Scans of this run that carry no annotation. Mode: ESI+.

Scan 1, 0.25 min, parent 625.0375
622.029 100
623.031 18
540.006 10
477.989 5
558.018 4

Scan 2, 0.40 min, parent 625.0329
622.029 100
623.031 17
540.007 11

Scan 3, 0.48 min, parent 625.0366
622.029 100
623.032 18
540.007 12
477.990 4
558.017 4

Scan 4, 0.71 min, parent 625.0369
622.029 100
623.031 18
540.006 11
477.989 5

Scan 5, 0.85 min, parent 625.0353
622.029 100
623.032 19
540.006 12
477.990 4

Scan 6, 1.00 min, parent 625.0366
622.029 100
623.032 18
540.007 11
477.988 4

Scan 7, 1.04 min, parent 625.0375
622.029 100
623.032 18
540.005 11
477.990 4

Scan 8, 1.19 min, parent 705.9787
644.009 100
705.983 20
645.009 18
602.022 14
622.036 7
84.965 6

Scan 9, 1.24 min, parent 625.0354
622.029 100
623.031 17
540.006 11
477.990 5

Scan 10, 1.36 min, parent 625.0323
622.029 100
623.032 18
540.006 11
477.990 4

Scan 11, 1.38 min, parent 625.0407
622.029 100
623.032 17
540.007 12
477.990 4

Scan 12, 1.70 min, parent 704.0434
644.014 100
602.027 11
645.015 10
582.013 5

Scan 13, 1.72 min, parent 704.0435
644.014 100
602.020 15
645.016 14
685.975 5

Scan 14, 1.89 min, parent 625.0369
622.029 100
623.031 18
540.006 11

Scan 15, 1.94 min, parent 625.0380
622.029 100
623.032 18
540.006 12
558.018 4

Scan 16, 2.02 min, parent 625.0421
622.028 100
623.031 18
540.006 12
558.016 4
477.989 4

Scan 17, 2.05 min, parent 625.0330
622.029 100
623.032 17
540.007 11

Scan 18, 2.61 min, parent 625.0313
622.029 100
623.032 18
540.006 12
477.990 4

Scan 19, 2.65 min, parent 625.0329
622.029 100
623.031 18
540.006 11
477.990 4

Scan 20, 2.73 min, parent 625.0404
622.028 100
623.032 17
540.006 12
558.017 4

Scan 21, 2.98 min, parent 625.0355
622.029 100
623.031 17
540.006 12
477.989 5

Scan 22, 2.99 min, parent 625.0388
622.029 100
623.032 17
540.006 12
477.991 4

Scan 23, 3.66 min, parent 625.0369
622.029 100
623.032 19
540.006 12
477.990 5

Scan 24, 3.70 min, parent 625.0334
622.029 100
623.032 18
540.005 11
477.990 4

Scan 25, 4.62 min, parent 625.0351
622.029 100
623.032 17
540.006 12
477.990 4

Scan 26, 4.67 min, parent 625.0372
622.029 100
623.032 18
540.007 11
477.991 4

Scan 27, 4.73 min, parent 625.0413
622.029 100
623.032 17
540.006 11

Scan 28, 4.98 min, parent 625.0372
622.028 100
623.032 18
540.007 12
477.988 4

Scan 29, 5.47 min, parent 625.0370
622.029 100
623.033 17
540.005 11

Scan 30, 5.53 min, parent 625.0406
622.029 100
623.032 18
540.006 10

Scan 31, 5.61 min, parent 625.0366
622.028 100
623.031 18
540.006 12
477.989 5

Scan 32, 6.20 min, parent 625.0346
622.029 100
623.031 17
540.006 11
477.990 5

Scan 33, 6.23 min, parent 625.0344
622.029 100
623.032 18
540.006 10
477.990 4

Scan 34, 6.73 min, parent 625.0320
622.029 100
623.031 18
540.006 11
477.988 4

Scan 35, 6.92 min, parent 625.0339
622.029 100
623.032 18
540.006 12
477.989 4

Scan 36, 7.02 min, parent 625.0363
622.029 100
623.032 17
540.007 10
477.989 4

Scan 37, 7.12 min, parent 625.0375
622.029 100
623.031 17
540.007 11

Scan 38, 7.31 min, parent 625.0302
622.028 100
623.032 17
540.007 11
477.989 5
558.017 4

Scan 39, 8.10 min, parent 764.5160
184.074 100
457.234 14
185.078 13
459.248 10
761.591 6
764.517 5

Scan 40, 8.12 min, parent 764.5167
184.074 100
185.076 17
459.246 14
457.233 11
761.593 9
764.527 7
761.497 7
762.499 5
195.006 5
458.233 4
437.214 4

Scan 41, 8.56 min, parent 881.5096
286.992 100
881.513 100
283.019 31
304.999 19
879.501 10
146.979 7
268.982 6
504.349 6
284.017 6
288.003 6
760.479 5

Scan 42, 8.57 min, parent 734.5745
184.074 100
433.230 46
313.274 10
306.278 8
457.232 8
734.578 7
434.233 6
308.288 6
426.244 5

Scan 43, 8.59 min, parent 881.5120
286.992 100
881.512 82
283.019 30
879.512 9
603.531 8
305.002 8
287.995 6
504.348 5
780.544 5
601.510 5

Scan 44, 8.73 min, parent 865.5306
603.533 100
806.565 46
604.536 37
807.575 24
283.021 19
747.494 19
623.495 18
601.523 16
146.983 16
808.571 16
748.498 12
749.506 10
284.025 9
809.587 9

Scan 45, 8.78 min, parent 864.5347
283.019 100
603.534 82
604.536 36
806.573 29
284.024 25
807.565 21
747.489 16
860.532 16
861.532 14
808.576 13
285.027 11
623.501 10
146.983 9
578.525 9

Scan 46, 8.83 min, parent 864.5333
283.019 100
603.534 92
604.538 35
284.025 23
806.566 23
861.538 19
146.982 18
860.528 17
747.490 16
807.568 15
808.579 15
602.526 12
578.529 11
624.506 11

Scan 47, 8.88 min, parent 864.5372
603.535 100
283.019 89
806.565 53
284.024 32
861.538 30
604.535 27
146.983 24
747.499 20
807.568 19
578.522 18
601.524 17
808.570 16
860.533 16
579.530 16

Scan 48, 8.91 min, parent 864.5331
283.019 100
603.534 98
806.564 56
604.542 45
284.022 36
578.521 34
747.492 25
807.574 24
861.537 21
860.540 19
601.522 18
265.253 17
605.552 16
623.502 13

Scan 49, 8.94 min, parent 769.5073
184.073 100
195.005 53
459.242 15
769.499 14
185.077 10
575.513 9
339.292 9
306.281 8
441.246 7
576.495 6
120.966 6
709.487 5
86.098 5
767.545 5

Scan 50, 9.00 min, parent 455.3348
455.335 100
455.283 5

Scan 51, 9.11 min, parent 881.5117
881.510 100
286.991 74
283.019 51
603.538 11
287.995 8
304.999 7
762.509 5
879.549 4
504.345 4
259.209 4
268.982 3
226.953 3
441.239 3

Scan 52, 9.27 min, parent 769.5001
184.074 100
195.003 46
459.246 13
599.496 5
146.986 5
576.519 4

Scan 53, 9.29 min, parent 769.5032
184.073 100
195.003 39
769.499 15
459.258 12
575.504 7
597.486 6
585.479 5
339.293 4
306.280 4

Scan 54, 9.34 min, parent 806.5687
146.983 100
184.074 92
806.564 59
623.505 46
747.497 38
624.503 24
748.494 18
625.515 17
749.510 17
86.097 13
601.522 11
185.077 9
603.534 9
602.527 8

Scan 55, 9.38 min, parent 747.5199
184.074 100
308.294 88
575.504 71
576.504 28
309.299 26
306.280 16
603.533 14
263.238 9
310.301 9
313.279 7
604.543 7
745.483 6
239.237 6
339.287 6

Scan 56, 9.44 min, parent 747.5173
184.073 100
308.295 67
575.502 57
576.506 30
309.297 25
339.290 10
306.283 8
603.532 8
313.271 7
604.526 7
109.101 6
605.549 5
337.274 5
577.509 4

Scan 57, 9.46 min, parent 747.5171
184.074 100
575.505 92
308.295 76
576.509 34
309.301 26
603.533 12
306.278 12
339.293 10
313.274 10
577.517 9
307.285 8
604.543 7
606.556 5
95.087 5

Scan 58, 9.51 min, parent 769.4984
184.073 100
195.003 71
769.504 15
459.248 14
575.504 13
185.074 5
598.490 4

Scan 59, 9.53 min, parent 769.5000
184.074 100
195.003 74
769.498 13
575.502 9
459.252 6
576.509 6
631.563 4
306.281 4
597.485 4

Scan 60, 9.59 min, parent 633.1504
633.149 100
357.069 15
223.065 8
355.070 7
356.073 5
358.071 4
373.100 3
283.049 3
225.062 3
361.027 3
301.058 3
300.063 3
299.071 3
287.011 3

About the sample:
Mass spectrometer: maXis
Run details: blank injection
This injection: method: C18 RP-UPLC, Bruker maXis Impact QTOF; material: food; extract: ethanol
Data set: ONR - Human Diet - QTOF
MassIVE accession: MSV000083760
